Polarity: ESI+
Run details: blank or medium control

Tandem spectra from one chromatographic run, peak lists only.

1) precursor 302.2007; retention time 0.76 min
98.0585 7
102.0918 15
123.1151 11
144.0653 5
164.9903 6
185.0815 26
186.0896 65
187.0942 9
204.0339 7
221.0593 100
222.0599 31
223.0534 26
231.0967 7
238.0329 8
241.1042 7
247.0508 8
283.1277 5
300.7002 8
302.1991 84

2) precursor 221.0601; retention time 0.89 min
107.0531 3
108.0625 3
149.0086 3
168.0531 2
169.0627 2
171.0773 2
185.0579 3
185.0831 26
185.1292 2
186.0886 69
221.0592 100

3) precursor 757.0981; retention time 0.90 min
136.0808 14
175.0319 6
215.0584 6
339.0277 9
360.9856 5
365.8215 6
388.9353 5
397.9363 11
404.0161 6
453.1210 7
463.0649 6
473.0002 10
483.0529 7
566.9200 11
582.8795 7
622.0419 6
644.0083 100
644.0591 15
645.0077 14
646.0479 7
678.8352 5
694.0633 5

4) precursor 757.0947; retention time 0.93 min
136.0647 11
140.0670 5
173.0084 5
360.8815 5
397.9497 4
410.1320 6
460.0061 6
466.9319 7
471.0041 6
475.9669 7
495.4436 7
518.4697 8
527.6172 5
572.9305 5
594.4020 5
623.0078 7
643.0377 9
644.0142 100
645.0161 17
654.7498 5
671.9158 7
686.6524 4

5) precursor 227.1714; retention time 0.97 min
114.0893 100
115.0958 14
140.0737 9
154.9398 5
177.0339 4
181.9470 9
185.9787 6
192.9940 5
200.0296 10
204.0345 5
204.9631 5
213.0775 6
216.9762 6

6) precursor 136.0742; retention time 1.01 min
124.0472 5
133.5419 9
136.0740 100

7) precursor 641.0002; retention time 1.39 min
217.0679 28
239.0551 28
240.8371 42
254.0238 23
259.1167 34
270.8811 28
309.1414 33
348.9641 23
361.1100 27
391.9978 37
410.9659 24
416.0400 24
447.8042 33
511.1579 26
514.8951 30
516.8539 24
539.0286 42
539.4762 22
541.9240 40
558.5594 34
601.7783 23
640.9969 100

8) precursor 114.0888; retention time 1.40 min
79.0537 5
97.0511 12
114.0900 100

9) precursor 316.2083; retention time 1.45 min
102.0924 41
159.0623 91
159.1146 65
189.9721 41
202.0125 57
216.1252 100
217.1287 67
238.2255 63
243.0228 93
245.0679 41
250.9752 65
263.0162 65
279.1961 74
294.9611 48

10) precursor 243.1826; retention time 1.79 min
102.0911 20
103.0938 21
107.0863 7
109.0993 8
123.1113 15
162.0139 8
168.0056 6
169.0498 7
191.0201 5
200.1068 11
202.1111 6
243.1816 100

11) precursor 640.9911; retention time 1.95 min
236.0027 44
259.8736 41
272.9775 32
277.1001 21
278.0835 30
292.9225 32
310.9278 20
351.1544 20
368.9618 31
381.6920 29
384.0925 26
414.9308 21
416.0757 31
457.9890 29
521.0129 21
533.9909 32
539.9041 25
549.0153 25
556.5002 26
582.0109 100
602.0223 55
640.9978 60

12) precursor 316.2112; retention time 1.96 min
84.0798 7
95.0806 2
102.0912 65
103.0942 6
115.0344 3
123.1184 13
124.1202 4
128.1061 6
147.1239 3
149.0611 5
166.0127 2
178.0065 3
185.1745 4
188.0808 6
230.0299 2
241.0503 3
250.9226 2
263.0598 2
263.0899 3
268.9958 2
290.9099 3
316.2139 100

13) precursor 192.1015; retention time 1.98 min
133.0094 13
134.0595 5
144.9589 6
149.9459 4
150.0900 4
160.9552 5
163.0286 6
165.0573 4
168.0379 5
170.9725 4
181.0096 5
181.0717 6
192.1016 100

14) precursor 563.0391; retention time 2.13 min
271.0294 7
293.0135 100
294.0139 16
295.0099 17
306.0241 4
311.0214 3
344.9979 6
390.9778 3

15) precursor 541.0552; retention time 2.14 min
156.0107 37
157.0044 3
271.0312 100
272.0369 10
273.0249 4

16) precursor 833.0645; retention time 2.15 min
271.0285 4
293.0132 100
294.0136 12
295.0117 13
311.0255 5
563.0372 14
564.0392 3
565.0266 3

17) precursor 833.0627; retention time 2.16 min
271.0289 6
293.0131 100
294.0146 13
295.0095 11
311.0294 4
563.0378 18
564.0425 8
565.0362 4

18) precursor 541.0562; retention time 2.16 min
108.0434 7
156.0107 46
157.0145 5
271.0308 100
272.0322 13
273.0283 6

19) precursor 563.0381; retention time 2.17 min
156.0114 5
271.0316 8
293.0140 100
294.0154 17
295.0102 10
311.0203 6

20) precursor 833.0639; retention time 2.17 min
271.0343 4
293.0135 100
294.0177 13
295.0076 8
563.0370 18
564.0428 5
565.0305 3

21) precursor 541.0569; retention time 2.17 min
116.0244 6
156.0103 53
157.0120 4
271.0313 100
272.0301 13
273.0269 11

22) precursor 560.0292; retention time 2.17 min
156.0076 7
271.0319 16
272.0322 3
290.0136 3
293.0141 100
311.0224 8
326.9898 3
344.9984 7

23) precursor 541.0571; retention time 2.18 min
156.0103 32
157.0148 3
158.0062 3
271.0311 100
272.0331 8
273.0236 12

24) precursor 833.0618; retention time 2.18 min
271.0303 6
293.0135 100
294.0138 15
295.0085 5
311.0278 6
563.0421 16
564.0413 7
565.0352 3

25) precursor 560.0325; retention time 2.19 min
156.0105 9
271.0332 16
272.0032 5
293.0127 100
294.0126 16
295.0091 5
311.0264 9
345.0039 5
363.0081 4
401.0374 3

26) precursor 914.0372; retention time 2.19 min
95.0460 11
253.9895 7
271.0331 13
292.8781 6
293.0150 100
294.0139 19
295.0103 12
295.1806 6
326.1909 7
327.9914 6
344.9993 6
361.2403 5
377.7301 5
401.9000 6
458.2776 7
484.1159 5
511.3712 8
589.9709 7
644.0001 11
673.0038 6
740.5064 11
765.9041 7

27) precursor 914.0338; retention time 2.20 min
293.0130 100
294.0140 12
295.0114 12
311.0190 12
311.0873 6
314.1757 6
420.1726 5
564.0386 5
564.9401 6
640.8761 6
643.9906 7
644.0211 8
646.0721 6
653.9611 6
659.0497 6
668.4368 7
677.9642 5
717.6116 6
770.9214 7
779.3940 6
826.4758 7
907.7685 7

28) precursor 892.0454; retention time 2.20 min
156.0120 14
271.0315 44
272.0298 3
273.0304 8
331.9582 5
413.9734 6
477.9863 3
506.9511 5
540.0005 7
583.0182 4
622.0330 100
622.1083 6
623.0346 23
799.9300 4

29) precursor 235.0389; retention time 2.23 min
102.0860 28
108.0439 28
123.1224 41
146.9953 56
153.0324 26
174.9908 24
175.0744 35
199.0412 38
202.0604 26
202.1038 60
210.9472 34
213.9197 24
217.1489 28
218.0886 54
235.0373 100

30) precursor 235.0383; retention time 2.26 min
124.0097 74
127.0450 100
161.0123 53
169.0630 44
190.0240 58
207.0521 44
211.2180 37
225.0412 40

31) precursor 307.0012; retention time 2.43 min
174.0244 7
189.0040 8
250.8950 6
275.9899 6
287.0954 5
307.0000 100

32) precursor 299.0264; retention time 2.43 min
115.0186 17
116.0274 61
136.0468 19
145.0529 27
148.0465 38
159.0573 15
165.1666 21
171.1247 18
173.1239 14
184.0087 100
187.0254 12
189.0052 17
193.1414 13
202.1078 33
203.1115 14
216.0009 30
216.1232 39
223.1129 25
239.0836 23
242.0010 29
257.2436 12
294.9725 21

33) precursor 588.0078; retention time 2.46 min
156.0102 12
285.0201 17
287.0195 7
307.0026 100
308.0029 8
309.0014 6
340.9802 3
358.9879 7
360.9893 6
376.9998 7

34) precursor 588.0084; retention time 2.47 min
156.0124 14
285.0208 24
287.0188 9
307.0028 100
308.0071 6
309.0000 8
322.9663 4
358.9883 10
360.9848 5
377.0002 11

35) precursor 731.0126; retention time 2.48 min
156.0098 50
285.0202 100
287.0162 39
312.9986 11
322.9658 10
340.9774 25
358.9883 33
360.9869 12
376.9984 42
378.9947 12
446.0004 42
446.5023 17
446.9982 51
447.5000 20
447.9995 19
448.4984 9
606.9765 9
624.9932 55
625.9998 13
626.9904 39
627.9958 12
628.9945 9

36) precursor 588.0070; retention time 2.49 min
156.0112 11
285.0184 14
286.0239 4
287.0157 9
307.0023 100
308.0068 8
308.9959 9
325.0133 3
358.9898 8
360.9898 3
377.0033 6

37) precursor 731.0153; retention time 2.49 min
156.0111 37
285.0201 100
286.0216 14
287.0172 37
322.9692 13
340.9769 18
358.9869 32
360.9861 11
376.9993 26
378.9951 11
445.9996 33
446.5026 14
447.0010 37
447.5050 15
448.0042 20
448.4997 8
606.9805 13
624.9918 50
625.9927 11
626.9879 36
627.9830 8
628.9881 10

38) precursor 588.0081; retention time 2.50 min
156.0110 14
285.0205 14
307.0028 100
307.9998 7
308.9983 6
322.9738 3
325.0108 5
340.9698 4
358.9905 11
360.9845 4
377.0013 8
378.9933 4

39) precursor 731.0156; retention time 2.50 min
156.0107 37
285.0204 100
286.0216 12
287.0191 36
288.0205 8
312.9963 6
322.9638 9
340.9777 17
358.9857 30
360.9839 14
377.0005 33
378.9986 7
446.0011 21
446.4995 11
447.0021 29
447.4984 6
447.9967 9
606.9765 7
624.9925 39
625.9936 14
626.9858 36
628.9882 15

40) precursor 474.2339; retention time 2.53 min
115.0416 4
123.1129 11
156.0087 4
203.0498 9
216.0881 6
216.1238 16
241.9417 4
260.1082 12
273.2022 4
285.0236 4
289.0435 5
307.0024 4
312.9894 4
358.9852 4
376.9946 8
386.9905 4
401.0056 4
415.0139 4
419.8934 4
437.0140 4
472.5069 6
474.2353 100

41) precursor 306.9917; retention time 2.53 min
152.0322 80
156.0173 97
169.0549 97
192.9996 63
198.0179 83
231.0211 77
233.1235 63
239.0520 90
245.0685 93
260.9824 93
271.0422 90
305.1541 100

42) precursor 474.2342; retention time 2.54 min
81.0672 6
116.0424 4
123.1155 13
159.0264 6
159.0502 3
186.0809 3
189.1046 5
203.0570 8
204.0614 5
216.1231 14
218.1267 3
229.9870 3
241.1567 6
260.1114 20
339.0098 4
373.0511 4
378.9791 5
395.1415 4
435.1650 4
437.0107 3
472.1608 5
474.2341 100

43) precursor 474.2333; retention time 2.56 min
186.1335 5
202.1117 5
203.0678 8
204.0638 5
210.9104 4
216.1258 7
227.0062 5
231.9912 4
260.1122 20
273.9240 4
274.1269 6
299.2080 5
314.9396 4
362.9237 5
376.0847 4
384.8814 5
389.1736 4
411.9921 5
413.9843 4
415.0109 4
418.0675 4
474.2310 100

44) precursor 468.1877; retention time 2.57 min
132.0442 8
175.1250 8
177.9486 12
202.0360 10
247.0319 8
251.1278 11
269.0292 12
284.1912 8
294.9619 10
309.0455 8
311.0482 8
326.0353 10
328.0646 16
349.9724 8
353.0920 8
368.0983 19
370.0854 12
371.9581 8
407.9528 8
424.5066 9
435.0323 12
468.1824 100

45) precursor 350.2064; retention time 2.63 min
101.0578 8
123.1192 20
143.0923 41
145.0548 10
159.0634 16
171.0364 15
176.0923 8
201.0083 7
202.1045 55
213.9827 7
216.1249 22
228.1183 7
229.1265 6
242.2122 7
243.1471 33
250.1538 100
256.1493 8
257.0406 9
284.1763 10
305.0949 10
325.1461 7
350.2063 97

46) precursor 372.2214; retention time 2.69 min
76.0241 23
145.0395 27
159.0638 28
172.9418 23
250.1567 64
251.9852 23
265.1528 45
284.1875 23
298.9857 53
308.7534 27
308.9973 27
338.7077 30
342.2032 49
346.0744 34
347.0032 29
349.0034 26
350.0038 29
350.9234 35
358.0135 57
358.9941 39
360.0135 25
372.2174 100

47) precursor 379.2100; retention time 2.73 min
123.1179 16
124.1176 14
133.0441 7
143.0945 25
145.0537 15
156.1004 9
159.0638 7
202.1035 12
216.1208 13
227.1344 10
239.1247 9
250.1565 74
257.0255 13
260.1050 14
263.1607 15
272.1484 22
273.1540 7
291.2026 10
298.0494 8
304.0620 14
335.0981 8
379.2094 100

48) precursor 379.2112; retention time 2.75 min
115.0332 6
123.1187 12
143.0948 17
145.0500 7
195.1175 7
201.0067 6
202.1048 15
203.0477 7
220.0762 8
223.0499 6
223.9982 6
226.0238 7
229.1213 7
243.1370 8
245.1472 8
250.1542 43
260.1091 13
266.9547 11
271.9327 7
272.1508 35
290.9782 6
379.2107 100

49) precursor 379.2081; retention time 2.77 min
84.0792 8
101.0258 7
123.1123 14
143.0986 23
165.0336 10
203.0547 18
215.9830 8
216.1223 14
234.1737 8
241.1579 9
250.1564 25
260.1161 23
260.8733 7
261.0016 8
262.1109 9
266.0208 8
272.1484 25
285.0238 9
299.0560 7
303.2005 7
351.9719 8
379.2087 100

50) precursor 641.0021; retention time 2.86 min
107.0439 27
191.0663 22
246.1344 27
279.0470 27
282.1425 32
285.0699 42
387.4235 40
389.0205 22
393.9899 23
409.0021 22
508.0417 24
509.0138 23
546.8881 23
563.0364 29
581.5117 24
589.0402 28
604.0122 22
622.0212 27
626.2614 23
627.6589 23
639.3678 26
641.0024 100

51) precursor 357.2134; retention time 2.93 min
99.0462 6
111.0798 6
123.1126 9
125.1240 6
129.1015 7
143.0928 15
166.0874 7
187.0896 16
191.0253 5
202.1045 21
203.1017 7
216.0624 7
216.1226 21
217.1217 8
245.1484 8
250.1541 62
251.1566 12
272.1465 11
289.0885 6
347.1386 10
355.2857 29
357.2142 100

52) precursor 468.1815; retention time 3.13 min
133.0242 14
156.0291 14
184.1798 8
197.0435 9
282.0040 8
310.8244 10
311.0356 33
313.0339 10
321.0183 10
328.0570 15
375.9844 12
377.0178 12
379.6606 11
384.0706 10
393.1244 10
403.9290 10
409.1669 9
410.6675 9
420.5096 9
430.0388 14
466.2341 9
468.1805 100

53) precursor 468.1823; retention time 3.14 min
102.0963 9
125.0162 6
155.0302 6
156.0235 8
157.0274 6
174.0018 7
189.0757 7
212.9379 8
248.0065 9
289.0356 9
291.0170 7
311.0383 26
313.2581 7
328.0550 7
343.4252 8
344.6991 6
364.8519 6
411.5042 6
413.0630 10
431.5307 8
466.2563 7
468.1799 100

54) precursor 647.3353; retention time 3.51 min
199.1375 6
216.1050 6
222.9820 7
261.9799 6
274.1113 7
285.0005 6
289.1142 6
313.9848 6
334.8844 7
346.8727 6
423.0806 6
423.1296 8
433.2167 7
454.4149 6
461.0028 7
483.0509 7
495.0186 8
557.5186 7
644.0079 100
645.0036 12
645.2095 6
647.3322 31

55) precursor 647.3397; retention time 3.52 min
99.0422 4
155.0489 4
159.0693 6
216.1221 4
223.8905 4
228.9564 5
231.1392 4
273.0390 4
342.9084 6
426.5135 5
455.0818 4
456.0136 4
468.9468 5
506.0220 4
639.8383 4
641.0767 5
644.0114 100
644.0845 4
645.0106 27
645.3398 5
645.5854 5
647.3431 23

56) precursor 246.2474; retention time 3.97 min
139.0068 11
157.0424 7
167.0218 8
170.1538 10
180.9971 10
219.0162 6
221.0730 15
228.2307 11
246.2434 100

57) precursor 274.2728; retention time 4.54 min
123.0468 7
184.0743 4
216.9655 4
243.1689 6
247.9214 5
257.2289 4
257.2754 6
259.0927 5
263.0748 8
274.2719 100

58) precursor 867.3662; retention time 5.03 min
305.9750 6
352.8005 5
359.2324 5
368.9362 4
399.0642 7
434.3273 7
437.1909 16
449.0303 5
453.1665 100
454.1676 23
455.1672 7
496.7087 6
537.0615 5
543.0506 5
577.1748 7
618.6369 5
637.1761 5
699.5977 5
736.2617 5
781.0256 6
817.0422 5
843.2252 6

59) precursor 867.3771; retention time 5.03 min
140.0703 7
197.9919 9
263.0718 7
285.1148 7
307.0150 8
313.1693 8
323.1931 7
371.0464 7
371.9814 8
437.1971 11
448.7135 8
453.1663 100
454.1695 36
455.1664 12
521.8571 8
531.2132 9
543.0903 7
602.1319 8
651.1116 7
699.1763 12
758.9540 8
839.4100 7

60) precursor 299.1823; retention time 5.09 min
97.0659 8
131.0020 11
145.0132 7
150.0213 6
158.0561 7
186.0043 5
188.0885 5
211.1487 6
226.9457 6
228.9309 6
235.1671 6
253.1819 6
257.0730 5
257.2530 6
263.0766 5
281.9160 5
288.1046 11
289.1794 5
295.0763 6
297.3138 5
299.1830 100

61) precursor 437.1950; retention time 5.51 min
135.0804 7
186.0632 7
195.0093 6
214.9296 8
230.0099 8
241.0639 7
255.0894 7
316.9556 5
328.9341 5
343.9371 5
345.1105 5
350.1397 5
353.0244 8
355.0712 7
397.0499 5
400.0641 5
419.0553 5
420.1783 5
425.0926 11
426.1269 5
432.3162 5
437.1940 100

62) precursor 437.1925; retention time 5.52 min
123.1151 7
156.1382 9
167.0333 8
204.0350 7
227.0379 6
228.9914 6
243.0510 7
268.0999 9
297.9688 8
303.1226 8
307.2112 7
310.9893 10
322.9680 10
328.9129 6
335.1689 8
361.2139 9
369.1577 7
372.0531 7
408.1992 6
415.0320 7
435.2103 8
437.1933 100

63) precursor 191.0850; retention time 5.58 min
129.0011 6
157.0555 9
166.9906 6
169.9924 6
181.0518 14
189.0724 13
191.0853 100
